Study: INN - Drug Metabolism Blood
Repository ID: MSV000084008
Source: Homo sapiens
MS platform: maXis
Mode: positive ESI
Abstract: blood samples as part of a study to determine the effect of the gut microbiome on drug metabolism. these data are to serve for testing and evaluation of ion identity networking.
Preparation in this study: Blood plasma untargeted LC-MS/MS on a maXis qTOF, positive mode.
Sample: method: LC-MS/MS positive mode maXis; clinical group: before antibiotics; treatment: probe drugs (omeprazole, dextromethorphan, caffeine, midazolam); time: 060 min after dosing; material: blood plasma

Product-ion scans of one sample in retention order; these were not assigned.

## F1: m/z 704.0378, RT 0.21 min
602.029 6
644.011 100
645.016 17

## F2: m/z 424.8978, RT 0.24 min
82.942 7
96.923 29
106.955 6
177.027 6
185.956 7
188.945 14
191.039 8
199.989 32
218.922 11
220.934 12
227.948 6
232.894 17
243.032 6
255.026 6
288.920 17
323.035 6
381.028 100
382.034 8

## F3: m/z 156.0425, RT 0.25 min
83.023 4
110.072 8
130.066 4
137.051 3
156.042 100

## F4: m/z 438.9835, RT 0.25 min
80.946 7
381.025 21
396.997 6
403.007 100
404.010 11

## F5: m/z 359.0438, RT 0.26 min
132.001 1
138.051 1
175.046 1
199.990 5
204.025 3
243.029 1
255.033 4
257.041 1
259.012 1
269.049 19
270.051 5
273.038 1
287.057 3
301.038 7
302.046 1
315.051 4
316.061 1
359.044 100

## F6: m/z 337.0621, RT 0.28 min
132.004 2
146.018 1
160.033 1
175.048 1
178.006 2
189.063 1
191.078 1
203.046 1
203.077 5
204.025 14
217.055 3
221.087 1
233.051 4
247.071 2
279.059 9
280.061 1
293.071 1
337.063 100

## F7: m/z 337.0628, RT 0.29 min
132.005 1
146.020 2
160.034 2
175.046 3
178.004 1
182.040 1
203.076 3
204.024 12
205.028 1
217.061 1
221.053 1
233.054 2
235.067 1
247.066 4
279.058 7
280.061 2
293.072 1
337.063 100

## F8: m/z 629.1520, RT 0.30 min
315.082 13
337.063 100
338.067 13
629.153 8

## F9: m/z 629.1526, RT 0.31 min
315.081 12
337.062 100
338.066 12
629.153 7

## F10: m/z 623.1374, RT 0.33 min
225.054 5
269.044 5
287.057 12
305.064 5
331.049 100
332.052 13
333.051 4
349.057 12
393.976 4
455.991 5
475.989 4
477.988 11
540.007 21
558.019 9
623.137 46

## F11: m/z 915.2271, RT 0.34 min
287.055 13
293.095 6
315.080 17
331.051 100
332.053 20
333.052 7
337.060 17
349.058 10
623.135 93
624.138 17
625.141 10
629.149 7

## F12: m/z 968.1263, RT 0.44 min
293.100 17
294.109 7
315.082 100
331.046 7
349.076 12
369.004 8
389.969 8
653.125 22
661.066 9
673.117 28
674.119 10
675.115 22
676.054 43
677.060 22
682.067 8
689.073 9
743.118 9
847.964 8

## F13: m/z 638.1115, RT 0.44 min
132.065 4
160.060 24
161.066 4
167.999 4
240.858 7
246.011 5
247.090 13
292.992 6
293.054 8
293.100 100
294.104 15
295.102 4
315.078 10
337.061 15
347.022 8
349.025 4
407.938 5

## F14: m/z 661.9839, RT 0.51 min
107.898 10
252.972 6
315.077 100
316.093 10
325.000 9
334.996 8
337.036 8
375.028 6
380.982 7
403.005 6
439.004 8
534.875 9
539.993 7
558.023 7
607.844 12
622.028 56
647.082 7
659.978 26

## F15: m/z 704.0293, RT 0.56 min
80.946 9
152.028 11
203.058 8
310.025 7
337.056 7
346.999 9
412.973 5
426.930 6
480.945 6
494.984 6
506.898 5
532.907 6
548.789 5
585.423 9
587.498 7
644.010 100
645.018 30
648.476 6

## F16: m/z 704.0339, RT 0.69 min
210.050 7
317.037 4
403.133 5
457.983 5
502.983 5
600.759 5
603.008 4
643.713 4
643.910 6
644.013 100
644.121 7
644.308 6
645.020 25
658.937 7
672.069 8
688.003 6

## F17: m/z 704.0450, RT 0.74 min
83.021 8
285.953 5
332.882 5
412.967 6
440.774 7
451.865 7
459.363 9
534.815 4
538.003 8
602.029 13
637.979 5
643.784 6
644.010 100
645.009 31
645.999 4

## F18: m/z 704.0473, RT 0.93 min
643.854 5
644.010 100
644.998 16
646.012 4

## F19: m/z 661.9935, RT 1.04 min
212.963 12
228.917 9
300.832 8
366.887 10
368.984 7
383.914 8
418.840 8
440.929 6
480.814 6
486.772 7
518.764 7
534.717 12
538.771 9
570.848 9
622.027 100
659.995 24

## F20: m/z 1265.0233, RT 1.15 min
120.987 5
341.769 7
605.618 23
644.010 100
644.759 6
644.906 5
645.015 13
646.382 5
831.105 7
843.717 5
962.989 5
987.698 4
1005.694 5
1040.184 4
1096.742 6
1165.022 7
1199.536 5

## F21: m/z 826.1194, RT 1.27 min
129.848 6
185.151 10
188.072 21
189.077 9
203.057 21
205.098 19
558.011 7
621.671 6
621.928 10
622.028 100
623.034 22
644.003 36
645.009 6
664.970 6
669.847 7
696.727 9
712.031 7
714.793 7

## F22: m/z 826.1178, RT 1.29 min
188.070 15
203.055 6
204.054 4
205.096 27
206.100 6
207.070 4
622.031 100
623.028 7
644.009 13
680.430 4

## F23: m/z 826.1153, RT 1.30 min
188.071 27
203.060 8
205.098 21
249.068 9
536.867 4
540.007 6
621.950 4
622.028 100
623.034 8
644.005 12
706.402 4

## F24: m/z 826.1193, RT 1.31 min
188.072 17
189.079 5
204.975 4
205.098 35
250.059 4
466.993 4
540.009 4
622.028 100
623.037 7
624.012 7
644.009 13
707.863 4

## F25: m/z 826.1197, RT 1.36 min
188.069 27
189.074 6
203.055 6
205.098 27
622.027 100
623.031 13
644.012 17

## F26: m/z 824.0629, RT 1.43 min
188.073 24
203.057 7
205.100 31
401.011 4
523.007 6
574.893 4
621.964 4
622.029 100
623.027 22
644.003 13
644.040 12
673.378 4
688.868 5
689.208 5
731.009 6

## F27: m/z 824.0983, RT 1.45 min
188.071 21
203.018 6
203.052 9
205.099 49
206.101 5
415.967 5
456.004 5
540.010 10
591.984 5
622.030 100
623.034 20
642.976 7
644.005 29
659.966 5
690.802 6
713.950 5
745.358 7
787.087 8

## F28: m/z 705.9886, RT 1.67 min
643.903 6
644.013 100
645.004 13

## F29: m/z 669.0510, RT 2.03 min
84.081 10
129.102 7
217.081 6
220.246 6
253.083 6
326.798 5
416.985 6
423.209 10
578.596 6
607.023 7
622.025 100
623.026 14
641.324 7
651.540 9
660.824 6
664.347 7
664.799 7
669.045 14

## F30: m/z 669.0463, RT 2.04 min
110.068 8
175.083 6
255.187 5
272.905 6
279.928 5
295.962 6
347.980 7
442.278 7
448.881 6
452.130 7
455.984 5
477.212 7
477.967 5
544.908 7
544.944 6
574.255 7
622.031 100
623.043 19

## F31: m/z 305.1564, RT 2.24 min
205.048 6
225.028 5
243.120 8
259.952 14
281.054 11
305.158 100

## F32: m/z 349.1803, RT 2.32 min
118.912 5
219.008 5
248.914 10
319.313 8
326.107 10
347.134 7
349.184 100

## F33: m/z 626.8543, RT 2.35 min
120.084 8
188.954 8
212.910 9
214.986 8
241.947 10
304.931 9
310.962 9
331.962 9
332.957 17
354.007 8
444.864 8
477.970 9
528.458 12
542.013 11
618.328 12
623.030 37
624.030 100
625.039 12

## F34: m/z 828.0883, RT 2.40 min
129.100 25
187.156 18
203.052 16
369.171 16
644.016 39
698.830 18
706.753 16
716.306 18
749.409 17
769.368 16
769.646 17
773.636 30
774.402 21
793.699 16
807.087 24
810.725 16
819.106 17
828.084 100

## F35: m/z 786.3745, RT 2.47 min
129.101 5
271.021 5
293.013 9
296.145 5
307.105 6
370.989 5
375.224 7
538.274 5
566.240 6
569.301 5
616.376 6
642.347 10
691.327 5
697.675 5
744.928 5
768.024 6
781.363 10
786.372 100

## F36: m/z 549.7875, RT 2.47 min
110.069 6
138.075 6
175.121 10
246.111 12
251.133 6
269.184 8
296.156 9
315.001 7
316.133 6
324.145 5
350.106 5
453.308 6
461.454 7
511.008 7
535.236 7
537.396 9
541.295 5
549.790 100

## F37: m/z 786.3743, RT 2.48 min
179.095 12
201.135 19
202.074 14
268.142 13
338.027 13
446.945 13
491.299 14
546.158 13
551.011 13
560.770 16
578.321 14
644.005 14
691.661 15
742.895 15
762.878 21
775.031 26
779.540 16
786.371 100

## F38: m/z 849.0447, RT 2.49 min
175.039 17
240.130 11
293.015 10
308.995 12
431.960 10
462.879 8
557.211 10
688.385 8
786.047 39
786.104 11
786.368 50
786.711 100
787.011 17
788.886 9
796.893 8
809.433 9
809.917 9
810.455 12

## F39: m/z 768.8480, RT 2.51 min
230.075 12
232.987 16
239.103 37
253.079 16
274.096 16
313.113 19
326.179 13
459.145 13
489.198 14
575.281 12
634.220 21
643.648 14
645.323 24
646.324 20
726.583 15
737.878 12
758.437 13
768.850 100

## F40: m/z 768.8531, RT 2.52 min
120.080 10
182.082 11
239.105 16
274.104 21
353.142 15
440.175 16
460.167 9
574.301 8
645.336 36
647.653 8
676.316 11
687.669 8
709.167 8
758.412 12
760.349 10
765.878 15
766.992 8
768.850 100

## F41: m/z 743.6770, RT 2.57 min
240.138 7
337.150 9
354.186 5
378.075 4
382.164 9
480.181 6
497.201 9
498.201 5
578.308 5
644.005 9
651.833 5
680.854 6
681.346 9
723.352 5
733.016 5
737.992 7
740.273 5
743.674 100

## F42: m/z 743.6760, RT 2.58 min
87.057 3
230.078 4
240.136 5
268.130 5
337.155 5
382.172 4
461.235 4
497.197 6
578.298 7
654.634 6
680.350 6
680.858 8
681.350 6
737.669 5
737.995 6
738.335 7
740.288 6
743.675 100

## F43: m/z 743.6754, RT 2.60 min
238.084 5
240.137 8
268.134 7
382.173 10
479.181 6
497.198 17
498.205 7
504.772 7
578.809 8
579.297 7
680.356 22
680.850 15
732.004 6
736.370 7
737.657 8
738.001 21
738.349 12
743.676 100

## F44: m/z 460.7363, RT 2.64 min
80.945 10
84.044 16
112.979 12
140.078 21
193.140 13
213.056 11
238.133 12
253.088 12
263.142 100
264.141 28
320.665 12
330.173 30
345.746 11
350.171 21
351.991 12
396.972 11
424.232 12
433.217 13

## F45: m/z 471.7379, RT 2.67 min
86.096 100
87.098 16
132.101 35
195.088 10
316.145 11
320.844 10
324.148 16
325.148 17
340.902 11
358.028 13
374.191 11
403.161 20
423.014 10
433.127 11
453.178 11
456.701 10
460.155 10
465.211 12

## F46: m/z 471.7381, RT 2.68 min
86.097 100
87.097 8
132.101 63
138.066 9
201.125 8
228.103 12
245.185 19
246.191 12
296.155 13
324.144 40
341.148 10
349.169 10
349.650 15
384.887 8
397.188 22
397.684 18
407.663 9
456.721 8

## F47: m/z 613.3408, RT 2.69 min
216.925 3
227.101 5
371.066 4
444.900 5
452.796 4
477.993 4
488.997 4
506.920 7
509.351 6
521.425 4
521.897 6
526.720 4
539.615 4
556.774 4
593.366 6
598.258 4
610.338 7
613.341 100

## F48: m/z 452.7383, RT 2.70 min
182.154 19
209.165 35
242.122 25
261.863 23
263.139 100
264.143 52
299.158 26
321.677 22
322.168 27
335.237 21
337.058 23
351.021 20
370.209 23
370.701 34
385.021 29
414.209 21
434.981 20
435.332 49

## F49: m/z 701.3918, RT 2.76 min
226.894 4
241.804 4
268.993 6
292.175 5
362.936 5
433.183 4
470.942 5
536.704 9
644.012 100
645.011 4
674.893 4
691.883 4
701.400 30

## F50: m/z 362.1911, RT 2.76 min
149.022 8
159.117 100
160.114 12
202.106 7
202.949 10
218.143 6
227.122 8
255.136 6
264.104 8
266.004 8
284.685 11
299.140 10
306.983 15
327.873 9
337.038 5
342.179 8
362.190 15

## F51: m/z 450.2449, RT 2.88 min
178.120 10
179.048 7
197.109 8
208.878 9
210.122 13
231.120 9
254.148 15
268.057 10
293.079 10
317.073 10
328.818 10
339.057 7
380.994 8
392.464 9
440.218 10
448.249 8
448.735 8
450.246 100

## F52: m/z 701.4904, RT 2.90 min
199.170 5
268.971 6
343.001 7
390.891 4
410.879 4
515.226 4
517.241 4
584.479 6
620.280 4
631.143 6
644.010 100
645.019 16
646.027 4
683.119 4
701.493 41

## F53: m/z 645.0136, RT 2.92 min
162.994 23
252.926 20
338.260 25
375.175 31
391.907 17
412.286 45
412.982 21
436.911 15
462.197 22
471.037 20
516.240 19
517.094 18
570.799 19
571.888 19
609.191 23
612.052 27
616.929 20
645.020 100

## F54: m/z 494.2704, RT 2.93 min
89.055 18
123.115 9
133.087 16
173.095 11
177.114 12
232.127 16
254.148 13
282.041 13
285.132 9
321.115 10
327.020 11
328.224 10
335.853 8
372.747 9
376.080 16
452.128 8
463.187 8
494.272 100

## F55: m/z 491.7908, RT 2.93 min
132.080 45
133.082 56
150.978 47
153.019 62
169.881 50
199.111 73
237.101 58
244.867 38
273.865 53
275.055 45
300.949 44
305.031 64
393.784 42
404.873 39
420.963 48
448.025 100
457.113 42
479.758 88

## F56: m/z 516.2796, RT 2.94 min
134.094 7
172.087 6
214.917 5
254.152 7
282.879 5
303.056 8
304.958 10
316.062 7
324.069 13
339.114 8
343.121 8
349.183 4
359.991 5
449.036 6
459.898 5
513.277 8
514.290 5
516.283 100

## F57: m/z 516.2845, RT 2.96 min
85.963 11
155.099 8
181.015 9
188.109 7
254.139 10
301.095 10
307.147 9
320.180 11
426.364 8
434.851 8
456.877 9
463.524 8
464.506 9
468.037 8
499.734 7
505.690 9
514.778 12
516.286 100

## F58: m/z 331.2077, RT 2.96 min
120.078 12
121.013 13
159.120 9
187.148 9
203.060 8
214.101 10
266.085 9
266.930 9
268.165 12
285.123 9
295.203 15
311.103 10
313.082 8
314.001 11
315.084 10
329.105 13
329.187 5
331.211 100

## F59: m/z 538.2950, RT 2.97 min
133.089 8
208.967 5
269.231 9
270.980 6
272.928 8
284.067 10
298.096 5
299.149 7
397.020 6
401.090 7
431.917 6
440.839 6
459.411 7
473.178 7
514.802 5
528.800 11
536.194 7
538.297 100

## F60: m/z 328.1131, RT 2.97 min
182.060 6
207.991 9
257.039 6
259.097 7
267.227 8
268.987 10
271.140 5
282.893 6
297.160 7
328.111 100

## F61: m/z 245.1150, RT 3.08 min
83.022 14
124.087 23
159.117 14
179.102 13
196.953 11
205.119 16
226.924 6
245.116 100

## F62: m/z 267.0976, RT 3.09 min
80.949 8
131.079 10
132.994 6
183.019 8
200.979 10
267.100 100

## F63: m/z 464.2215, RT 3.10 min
124.083 5
180.101 4
197.110 4
203.069 5
267.092 6
281.142 5
288.160 17
289.164 8
297.122 43
298.159 6
330.158 4
358.168 4
358.203 4
375.959 4
380.969 4
451.219 6
461.148 5
464.219 100

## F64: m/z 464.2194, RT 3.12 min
133.083 2
211.123 2
246.039 2
269.131 2
288.163 5
289.022 2
296.094 2
297.123 27
298.129 7
305.228 2
320.076 2
331.986 2
346.192 2
390.175 2
404.201 6
424.878 2
449.182 3
464.219 100

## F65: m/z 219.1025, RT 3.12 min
117.070 5
118.075 8
134.961 6
145.099 12
155.084 14
158.068 6
163.076 19
173.095 48
191.038 10
191.103 30
204.091 7
212.938 8
219.104 100

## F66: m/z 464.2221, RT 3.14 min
80.948 7
128.954 6
225.132 7
231.183 11
232.924 7
237.103 7
271.143 7
271.739 7
275.055 8
297.122 35
298.121 9
313.134 7
324.071 6
348.121 9
354.914 7
396.906 8
401.935 6
464.221 100

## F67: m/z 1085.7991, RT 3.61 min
120.081 25
280.133 26
288.156 100
289.154 33
382.210 42
440.211 27
919.730 27
920.494 36
1045.129 27
1055.972 36
1065.900 26
1079.474 27
1080.344 30
1081.589 53
1082.416 26
1083.570 40
1083.871 27
1085.795 31

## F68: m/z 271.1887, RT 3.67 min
111.080 6
115.055 4
164.795 4
201.053 5
212.982 5
215.164 5
237.013 6
241.060 5
253.135 3
255.169 6
256.258 4
271.191 100

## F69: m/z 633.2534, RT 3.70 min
147.059 9
177.159 11
183.148 10
224.923 12
237.134 11
253.133 10
299.141 33
300.354 13
301.121 12
335.779 14
358.968 10
408.802 10
411.153 15
440.329 10
459.340 11
587.060 11
631.247 15
633.249 100

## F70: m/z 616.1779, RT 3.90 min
164.923 4
184.963 4
290.930 5
349.956 4
437.290 3
441.002 4
479.225 4
498.136 7
499.147 4
540.007 4
543.152 4
557.173 7
558.170 8
568.720 4
592.219 4
614.174 11
614.364 6
616.178 100

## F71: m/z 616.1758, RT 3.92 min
159.121 2
294.182 2
322.987 3
424.885 2
442.352 3
455.987 3
482.236 3
490.712 2
498.146 5
499.150 3
543.147 2
557.158 13
558.009 3
558.167 8
570.983 2
593.098 2
614.178 5
616.175 100

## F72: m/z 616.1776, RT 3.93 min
180.050 2
187.972 1
213.972 1
243.937 1
270.892 1
271.767 1
373.965 2
393.974 2
448.147 2
498.152 10
499.157 4
540.562 2
555.164 2
557.162 26
558.167 9
614.131 2
614.188 5
616.176 100

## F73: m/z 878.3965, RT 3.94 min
250.186 5
308.126 100
309.134 18
310.133 10
326.135 16
593.211 5
593.267 23
594.261 13
595.284 5
796.456 8
805.629 6
820.069 6
830.164 5
831.807 5
870.739 5
870.856 5
873.121 5
874.479 5

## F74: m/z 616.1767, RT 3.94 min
227.927 1
232.922 2
309.963 1
331.099 2
463.202 1
468.110 1
477.987 1
496.151 1
498.151 9
499.156 3
540.007 2
557.161 18
558.167 7
559.161 2
596.589 1
614.187 6
614.237 1
616.177 100
